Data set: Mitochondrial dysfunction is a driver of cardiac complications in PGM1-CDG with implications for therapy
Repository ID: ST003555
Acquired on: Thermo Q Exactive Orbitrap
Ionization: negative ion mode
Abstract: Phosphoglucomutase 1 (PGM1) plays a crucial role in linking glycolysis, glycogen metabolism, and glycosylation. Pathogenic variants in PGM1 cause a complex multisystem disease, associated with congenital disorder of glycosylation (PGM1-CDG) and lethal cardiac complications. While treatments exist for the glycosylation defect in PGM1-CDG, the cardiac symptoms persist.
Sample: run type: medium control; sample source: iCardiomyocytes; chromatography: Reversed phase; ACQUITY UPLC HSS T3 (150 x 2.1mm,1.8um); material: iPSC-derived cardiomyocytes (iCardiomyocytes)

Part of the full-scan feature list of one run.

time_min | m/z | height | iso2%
1.22 | 318.974 | 9.2e5 | -
1.27 | 127.001 | 7.2e6 | -
1.27 | 478.985 | 4.0e5 | -
1.29 | 127.001 | 6.9e6 | -
1.30 | 317.976 | 5.0e6 | -
1.31 | 119.035 | 3.9e6 | -
1.34 | 156.013 | 3.2e6 | -
1.38 | 127.001 | 7.1e6 | -
1.38 | 317.976 | 5.7e6 | -
1.38 | 232.975 | 1.8e6 | -
1.39 | 314.978 | 6.1e5 | -
1.39 | 396.981 | 4.3e5 | -
1.43 | 127.001 | 6.6e6 | -
1.45 | 141.021 | 4.9e5 | -
1.46 | 145.062 | 6.4e6 | -
1.46 | 179.056 | 5.7e6 | -
1.47 | 239.077 | 6.5e6 | 1
1.47 | 131.046 | 6.3e6 | -
1.47 | 225.062 | 4.6e5 | -
1.47 | 425.004 | 3.7e5 | -
1.48 | 260.998 | 2.4e6 | -
1.48 | 295.052 | 2.0e6 | -
1.48 | 377.055 | 1.1e6 | -
1.48 | 156.028 | 9.9e5 | -
1.48 | 268.041 | 9.8e5 | -
1.48 | 343.000 | 6.7e5 | -
1.48 | 459.058 | 5.4e5 | -
1.49 | 213.049 | 6.0e6 | -
1.49 | 104.035 | 3.9e6 | -
1.49 | 186.038 | 3.7e6 | -
1.49 | 113.036 | 1.2e6 | -
1.49 | 258.070 | 7.0e5 | -
1.49 | 381.100 | 6.5e5 | -
1.49 | 350.044 | 5.9e5 | -
1.49 | 285.081 | 5.2e5 | -
1.49 | 74.025 | 4.7e5 | -
1.50 | 299.097 | 2.1e6 | -
1.50 | 272.086 | 1.8e6 | -
1.50 | 391.070 | 1.7e6 | -
1.50 | 473.074 | 8.3e5 | -
1.50 | 354.088 | 5.3e5 | -
1.50 | 325.124 | 5.3e5 | -
1.50 | 429.049 | 4.4e5 | -
1.50 | 463.103 | 4.1e5 | -
1.51 | 309.067 | 4.4e6 | -
1.51 | 313.112 | 4.1e6 | -
1.51 | 127.051 | 2.6e6 | -
1.51 | 290.118 | 2.6e6 | -
1.51 | 128.035 | 2.0e6 | -
1.51 | 395.116 | 1.2e6 | -
1.51 | 477.119 | 6.7e5 | -
1.52 | 130.051 | 6.8e6 | -
1.52 | 212.054 | 2.6e6 | -
1.52 | 330.141 | 1.1e6 | -
1.52 | 286.102 | 7.7e5 | -
1.52 | 298.101 | 7.0e5 | -
1.52 | 413.148 | 6.3e5 | -
1.52 | 294.057 | 5.8e5 | -
1.52 | 495.152 | 4.0e5 | -
1.53 | 371.159 | 9.7e6 | -
1.53 | 327.100 | 8.6e6 | 2
1.53 | 92.035 | 7.7e6 | -
1.53 | 118.041 | 7.1e6 | -
1.53 | 304.134 | 6.1e6 | -
1.53 | 167.066 | 5.1e6 | -
1.53 | 118.051 | 4.6e6 | -
1.53 | 123.048 | 4.3e6 | -
1.53 | 184.073 | 4.0e6 | -
1.53 | 316.134 | 3.6e6 | 3
1.53 | 200.054 | 3.1e6 | -
1.53 | 149.055 | 3.1e6 | -
1.53 | 409.103 | 2.8e6 | -
1.53 | 105.038 | 2.7e6 | -
1.53 | 74.024 | 2.6e6 | -
1.53 | 244.094 | 2.6e6 | -
1.53 | 136.052 | 1.2e6 | -
1.53 | 267.079 | 8.5e5 | -
1.53 | 143.024 | 7.2e5 | -
1.53 | 326.096 | 6.7e5 | -
1.53 | 90.019 | 6.7e5 | -
1.53 | 282.057 | 6.2e5 | -
1.53 | 89.043 | 6.2e5 | -
1.53 | 303.131 | 4.7e5 | -
1.53 | 117.038 | 4.6e5 | -
1.53 | 100.031 | 4.6e5 | -
1.53 | 513.184 | 4.5e5 | -
1.53 | 431.181 | 4.2e5 | -
1.53 | 447.082 | 4.2e5 | -
1.53 | 453.163 | 3.8e5 | -
1.54 | 231.082 | 4.4e6 | -
1.54 | 154.062 | 1.7e6 | -
1.54 | 370.156 | 1.6e6 | -
1.54 | 359.187 | 6.4e5 | -
1.54 | 488.099 | 4.9e5 | -
1.54 | 466.021 | 4.9e5 | -
1.54 | 166.062 | 4.3e5 | -
1.54 | 343.073 | 3.8e5 | -
1.55 | 384.017 | 6.1e5 | -
1.56 | 413.170 | 1.6e6 | -
1.57 | 114.056 | 4.8e6 | -
1.57 | 353.148 | 7.3e5 | -
1.57 | 89.926 | 3.6e5 | -
1.58 | 116.929 | 8.5e6 | -
1.58 | 207.968 | 7.9e5 | -
1.59 | 158.939 | 2.7e6 | -
1.59 | 249.978 | 2.2e6 | -
1.59 | 221.958 | 9.6e5 | -
1.60 | 196.059 | 9.9e5 | -
1.61 | 114.056 | 1.3e7 | -
1.61 | 300.139 | 2.2e6 | -
1.61 | 291.015 | 5.8e5 | -
1.61 | 151.061 | 4.6e5 | -
1.63 | 115.921 | 5.0e6 | -
1.63 | 247.985 | 4.7e5 | -
1.63 | 246.987 | 3.8e5 | -
1.64 | 261.002 | 6.6e5 | -
1.65 | 275.108 | 4.3e5 | -
1.66 | 156.013 | 3.5e6 | -
1.66 | 261.092 | 1.2e6 | -
1.66 | 302.014 | 8.7e5 | -
1.66 | 262.000 | 8.4e5 | -
1.66 | 308.108 | 3.7e5 | -
1.67 | 239.016 | 6.9e6 | 8
1.67 | 130.944 | 6.3e6 | -
1.67 | 371.159 | 3.5e6 | -
1.67 | 179.056 | 3.0e6 | -
1.67 | 177.959 | 8.5e5 | -
1.67 | 283.053 | 5.8e5 | -
1.67 | 301.016 | 5.0e5 | -
1.67 | 239.987 | 4.5e5 | -
1.67 | 220.049 | 4.2e5 | -
1.67 | 325.124 | 4.1e5 | -
1.67 | 362.035 | 4.1e5 | -
1.67 | 259.076 | 3.8e5 | -
1.67 | 488.099 | 3.6e5 | -
1.68 | 131.046 | 1.0e7 | -
1.68 | 304.134 | 5.2e6 | 2
1.68 | 290.118 | 5.1e6 | 2
1.68 | 221.053 | 5.1e6 | -
1.68 | 317.129 | 4.3e6 | 3
1.68 | 100.934 | 4.2e6 | -
1.68 | 239.077 | 3.0e6 | -
1.68 | 104.035 | 2.8e6 | -
1.68 | 316.134 | 2.6e6 | 7
1.68 | 127.051 | 2.5e6 | -
1.68 | 223.050 | 1.5e6 | -
1.68 | 330.141 | 1.2e6 | -
1.68 | 113.036 | 1.1e6 | -
1.68 | 248.072 | 9.6e5 | -
1.68 | 114.020 | 9.0e5 | -
1.68 | 277.087 | 8.1e5 | -
1.68 | 313.112 | 7.2e5 | -
1.68 | 260.108 | 6.0e5 | -
1.68 | 378.148 | 5.3e5 | -
1.68 | 299.097 | 4.6e5 | -
1.68 | 289.115 | 4.3e5 | -
1.68 | 303.130 | 3.9e5 | -
1.69 | 118.051 | 4.3e6 | -
1.69 | 379.145 | 2.2e6 | -
1.69 | 285.001 | 5.0e5 | -
1.70 | 116.072 | 5.5e6 | -
1.71 | 273.092 | 7.1e5 | -
1.72 | 132.923 | 3.6e6 | -
1.72 | 99.926 | 2.2e6 | -
1.72 | 113.926 | 1.7e6 | -
1.72 | 128.950 | 7.8e5 | -
1.72 | 317.027 | 7.5e5 | -
1.72 | 344.201 | 5.0e5 | -
1.72 | 133.924 | 4.3e5 | -
1.72 | 159.939 | 3.9e5 | -
1.73 | 141.017 | 1.2e7 | -
1.73 | 100.934 | 6.9e6 | -
1.73 | 116.921 | 3.5e6 | 13
1.73 | 302.155 | 2.5e6 | -
1.73 | 131.944 | 1.7e6 | -
1.73 | 101.934 | 8.2e5 | -
1.73 | 174.934 | 8.0e5 | -
1.75 | 130.944 | 1.3e7 | -
1.75 | 116.072 | 7.5e6 | -
1.75 | 334.126 | 6.1e5 | -
1.76 | 134.047 | 3.9e5 | -
1.77 | 158.119 | 3.8e6 | -
1.77 | 289.123 | 7.7e5 | -
1.77 | 198.075 | 7.5e5 | -
1.77 | 174.114 | 5.8e5 | -
1.78 | 121.030 | 3.1e6 | -
1.78 | 122.025 | 2.1e6 | -
1.78 | 94.030 | 1.4e6 | -
1.78 | 101.024 | 1.2e6 | -
1.78 | 160.936 | 7.7e5 | -
1.78 | 223.020 | 5.7e5 | -
1.83 | 119.035 | 4.7e6 | -
1.83 | 99.009 | 4.5e5 | -
1.88 | 180.067 | 2.1e6 | -
1.88 | 293.031 | 4.4e5 | -
1.89 | 116.929 | 7.4e6 | -
1.90 | 148.044 | 1.5e6 | 5
1.91 | 141.017 | 1.3e7 | -
1.95 | 208.950 | 1.7e6 | -
1.96 | 232.975 | 1.1e6 | -
1.96 | 263.993 | 5.6e5 | -
1.96 | 237.978 | 4.0e5 | -
1.98 | 412.933 | 6.2e5 | -
1.99 | 291.988 | 1.4e6 | -
2.00 | 211.929 | 4.5e5 | -
2.01 | 119.035 | 3.9e6 | -
2.01 | 410.937 | 4.5e5 | -
2.03 | 411.935 | 9.9e5 | -
2.03 | 413.931 | 3.7e5 | -
2.06 | 116.929 | 5.8e6 | -
2.06 | 370.922 | 8.0e5 | -
2.09 | 369.924 | 5.9e5 | -
2.12 | 155.002 | 2.3e6 | -
2.14 | 141.017 | 1.0e7 | -
2.14 | 116.929 | 6.3e6 | -
2.19 | 119.035 | 3.4e6 | -
2.20 | 141.017 | 9.2e6 | -
2.25 | 116.929 | 6.7e6 | -
2.25 | 119.035 | 3.9e6 | -
2.27 | 130.087 | 5.0e6 | -
2.27 | 119.035 | 3.4e6 | -
2.28 | 141.017 | 1.1e7 | -
2.28 | 249.978 | 2.5e6 | -
2.32 | 116.929 | 5.9e6 | -
2.33 | 207.968 | 8.3e5 | -
2.39 | 130.087 | 8.3e6 | -
2.39 | 119.035 | 3.5e6 | -
2.43 | 116.929 | 6.3e6 | -
2.48 | 119.035 | 3.7e6 | -
2.49 | 116.929 | 6.5e6 | -
2.52 | 115.921 | 3.2e6 | -
2.54 | 119.035 | 3.6e6 | -
2.62 | 119.035 | 3.4e6 | -
2.74 | 307.047 | 1.5e6 | -
2.74 | 306.049 | 6.7e5 | -
2.75 | 156.013 | 2.2e6 | -
2.75 | 212.090 | 8.7e5 | -
2.83 | 119.035 | 3.4e6 | -
2.89 | 116.929 | 6.3e6 | -
2.94 | 141.017 | 9.6e6 | -
2.94 | 116.929 | 6.5e6 | -
2.95 | 119.035 | 3.8e6 | -
2.95 | 155.002 | 2.3e6 | -
3.00 | 130.087 | 1.2e7 | -
3.01 | 155.002 | 2.4e6 | -
3.15 | 141.017 | 9.0e6 | -
3.19 | 116.929 | 7.0e6 | -
3.19 | 115.921 | 3.2e6 | -
3.25 | 141.017 | 9.1e6 | -
3.33 | 141.017 | 1.1e7 | -
3.33 | 121.030 | 1.8e6 | -
3.45 | 119.035 | 3.4e6 | -
3.46 | 116.929 | 6.9e6 | -
3.47 | 115.921 | 3.4e6 | -
3.48 | 141.017 | 1.0e7 | -
3.48 | 116.929 | 7.7e6 | -
3.48 | 156.013 | 2.4e6 | -
3.60 | 119.035 | 3.1e6 | -
3.62 | 141.017 | 9.9e6 | -
3.62 | 115.921 | 3.3e6 | -
3.67 | 141.017 | 1.0e7 | -
3.70 | 119.035 | 3.5e6 | -
3.76 | 119.035 | 4.2e6 | -
3.78 | 141.017 | 1.1e7 | -
3.78 | 116.929 | 7.9e6 | -
3.78 | 155.002 | 2.5e6 | -
3.79 | 156.013 | 2.4e6 | -
3.79 | 121.030 | 1.8e6 | -
3.85 | 121.030 | 1.6e6 | -
3.90 | 115.921 | 2.8e6 | -
3.98 | 141.017 | 1.0e7 | -
3.99 | 116.929 | 8.3e6 | -
3.99 | 115.921 | 3.2e6 | -
3.99 | 156.013 | 2.5e6 | -
4.11 | 141.017 | 1.1e7 | -
4.11 | 116.929 | 7.8e6 | -
4.26 | 141.017 | 1.1e7 | -
4.27 | 115.921 | 3.1e6 | -
4.41 | 141.017 | 1.1e7 | -
4.43 | 141.017 | 1.2e7 | -
4.43 | 116.929 | 8.2e6 | -
4.46 | 155.002 | 2.8e6 | -
4.50 | 114.056 | 1.9e6 | -
4.54 | 141.017 | 1.2e7 | -
4.55 | 116.929 | 7.4e6 | -
4.58 | 155.002 | 3.0e6 | -
4.59 | 141.017 | 1.2e7 | -
4.64 | 141.017 | 1.2e7 | -
4.64 | 156.013 | 2.4e6 | -
4.70 | 155.002 | 2.9e6 | -
4.71 | 141.017 | 1.2e7 | -
4.80 | 141.017 | 1.2e7 | -
4.80 | 156.013 | 2.3e6 | -
4.86 | 155.002 | 3.0e6 | -
4.93 | 141.017 | 1.3e7 | -
4.94 | 119.035 | 3.8e6 | -
4.96 | 116.929 | 8.4e6 | -
5.02 | 156.013 | 2.7e6 | -
5.02 | 114.056 | 2.4e6 | -
5.04 | 194.906 | 5.0e5 | -
5.05 | 116.929 | 9.2e6 | -
5.11 | 119.035 | 3.5e6 | -
5.11 | 155.002 | 3.2e6 | -
5.14 | 141.017 | 1.3e7 | -
5.26 | 119.035 | 4.4e6 | -
5.27 | 141.017 | 1.4e7 | -
5.27 | 155.002 | 3.3e6 | -
5.40 | 156.103 | 3.5e6 | -
5.48 | 119.035 | 3.9e6 | -
5.53 | 155.002 | 3.4e6 | -
5.57 | 119.035 | 4.7e6 | -
5.59 | 369.924 | 4.0e5 | -
5.63 | 411.935 | 5.5e5 | -
5.68 | 119.035 | 4.4e6 | -
5.71 | 370.922 | 4.0e5 | -
5.74 | 155.002 | 3.8e6 | -
5.79 | 141.017 | 1.4e7 | -
5.81 | 116.929 | 1.1e7 | -
5.82 | 119.035 | 4.7e6 | -
5.86 | 164.072 | 5.4e6 | -
5.89 | 341.030 | 8.8e5 | -
5.89 | 165.075 | 6.1e5 | -
5.89 | 246.074 | 6.0e5 | -
5.89 | 340.033 | 4.2e5 | -
5.91 | 119.035 | 4.6e6 | -
5.98 | 121.030 | 2.2e6 | -
6.02 | 447.902 | 4.4e5 | -
6.04 | 155.002 | 4.3e6 | -
6.05 | 119.035 | 4.2e6 | -
6.12 | 87.045 | 3.0e6 | -
6.15 | 221.958 | 2.8e6 | -
6.21 | 220.960 | 1.7e6 | -
6.21 | 257.925 | 5.9e5 | -
6.22 | 448.900 | 4.2e5 | -
6.26 | 222.956 | 6.5e5 | -
6.35 | 119.035 | 4.2e6 | -
6.40 | 119.035 | 5.0e6 | -
6.40 | 115.921 | 3.3e6 | -
6.42 | 156.103 | 2.8e6 | -
6.43 | 146.046 | 6.1e6 | -
6.43 | 155.002 | 5.2e6 | -
6.43 | 127.001 | 3.0e6 | -
6.43 | 96.970 | 2.8e6 | -
6.43 | 114.056 | 2.2e6 | -
6.47 | 146.046 | 8.4e6 | -
6.50 | 261.986 | 5.9e5 | -
6.50 | 147.049 | 5.5e5 | -
6.51 | 119.035 | 5.1e6 | -
6.51 | 102.056 | 8.1e5 | -
6.52 | 155.002 | 5.4e6 | -
6.53 | 168.028 | 9.4e5 | -
6.53 | 262.984 | 9.3e5 | -
6.53 | 228.049 | 6.8e5 | -
6.82 | 308.171 | 4.1e5 | -
6.83 | 155.002 | 6.5e6 | -
6.83 | 98.061 | 5.3e5 | -
6.86 | 183.898 | 4.6e5 | -
6.87 | 115.921 | 4.0e6 | -
6.87 | 156.103 | 3.5e6 | -
6.87 | 114.056 | 2.2e6 | -
6.87 | 177.968 | 1.7e6 | -
6.87 | 174.955 | 9.7e5 | -
6.87 | 184.896 | 8.3e5 | -
6.88 | 117.929 | 2.4e6 | -
6.89 | 132.067 | 5.2e5 | -
6.91 | 353.942 | 8.3e5 | -
6.91 | 202.987 | 5.1e5 | -
6.91 | 211.919 | 4.1e5 | -
6.92 | 304.958 | 4.6e5 | -
7.00 | 119.035 | 5.3e6 | -
7.00 | 115.921 | 3.9e6 | -
7.01 | 155.002 | 7.0e6 | -
7.02 | 247.971 | 3.8e5 | -
7.03 | 127.001 | 3.8e6 | -
7.03 | 248.969 | 5.4e5 | -
7.04 | 132.030 | 6.7e6 | -
7.08 | 114.056 | 2.2e6 | -
7.09 | 214.033 | 6.3e5 | -
7.10 | 155.002 | 7.4e6 | -
7.11 | 208.950 | 4.2e6 | -
7.11 | 280.176 | 7.1e5 | -
7.15 | 302.963 | 1.2e6 | -
7.21 | 119.035 | 4.9e6 | -
7.24 | 155.002 | 8.2e6 | -
7.24 | 176.093 | 5.0e5 | -
7.26 | 119.035 | 5.7e6 | -
7.29 | 384.966 | 4.3e5 | -
7.35 | 115.921 | 5.3e6 | -
7.36 | 155.002 | 8.6e6 | -
7.36 | 303.960 | 1.9e6 | -
7.37 | 119.035 | 5.6e6 | -
7.37 | 308.207 | 3.9e5 | -
7.39 | 385.963 | 4.4e5 | -
7.42 | 115.921 | 5.0e6 | -
7.50 | 115.921 | 5.0e6 | -
7.51 | 119.035 | 5.5e6 | -
7.51 | 306.192 | 5.2e5 | -
7.53 | 271.940 | 4.7e6 | -
7.53 | 127.001 | 4.6e6 | -
7.55 | 323.190 | 3.9e5 | -
